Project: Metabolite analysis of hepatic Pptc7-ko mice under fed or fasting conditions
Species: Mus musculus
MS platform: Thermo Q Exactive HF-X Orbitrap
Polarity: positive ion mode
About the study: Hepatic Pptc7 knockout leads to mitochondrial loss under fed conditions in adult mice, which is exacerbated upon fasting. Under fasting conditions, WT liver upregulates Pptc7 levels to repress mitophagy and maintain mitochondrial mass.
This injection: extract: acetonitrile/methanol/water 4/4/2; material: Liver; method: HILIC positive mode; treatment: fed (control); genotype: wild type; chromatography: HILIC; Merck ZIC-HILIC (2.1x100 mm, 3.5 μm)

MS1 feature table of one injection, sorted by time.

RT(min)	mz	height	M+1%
10.25	104.9925	1.4e6	-
10.25	274.2735	9.3e5	-
10.25	542.0679	8.2e5	-
10.25	222.0043	7.1e5	-
10.25	146.9801	6.8e5	-
10.25	146.0187	6.8e5	-
10.25	130.1590	6.4e5	-
10.25	101.0712	6.3e5	-
10.25	167.0734	4.4e5	-
10.25	281.0738	4.2e5	-
10.25	206.0771	3.8e5	-
10.25	176.1280	3.0e5	-
10.25	186.9952	3.0e5	-
10.26	105.0426	3.2e6	4
10.26	74.0970	1.9e6	-
10.26	165.0507	1.6e6	-
10.26	118.1228	6.1e5	-
10.26	116.1071	5.2e5	-
10.26	830.5628	2.9e5	-
10.27	144.9819	1.3e6	-
10.27	102.0552	1.1e6	-
10.27	852.1788	6.4e5	31
10.27	133.1051	3.5e5	-
10.28	196.0966	2.2e6	12
10.28	124.0870	1.0e6	-
10.28	250.1535	4.8e5	-
10.29	86.0969	8.1e5	-
10.29	114.0550	4.5e5	-
10.29	157.1697	3.6e5	-
10.29	173.0918	3.5e5	-
10.29	358.0730	3.0e5	-
10.30	86.0605	2.0e6	-
10.30	133.0687	1.7e6	11
10.30	372.0829	1.6e6	13
10.30	245.1492	1.3e6	10
10.30	178.1071	1.0e6	-
10.30	147.0762	9.1e5	-
10.30	157.0606	8.9e5	-
10.30	360.2006	4.5e5	-
10.30	708.5107	3.3e5	-
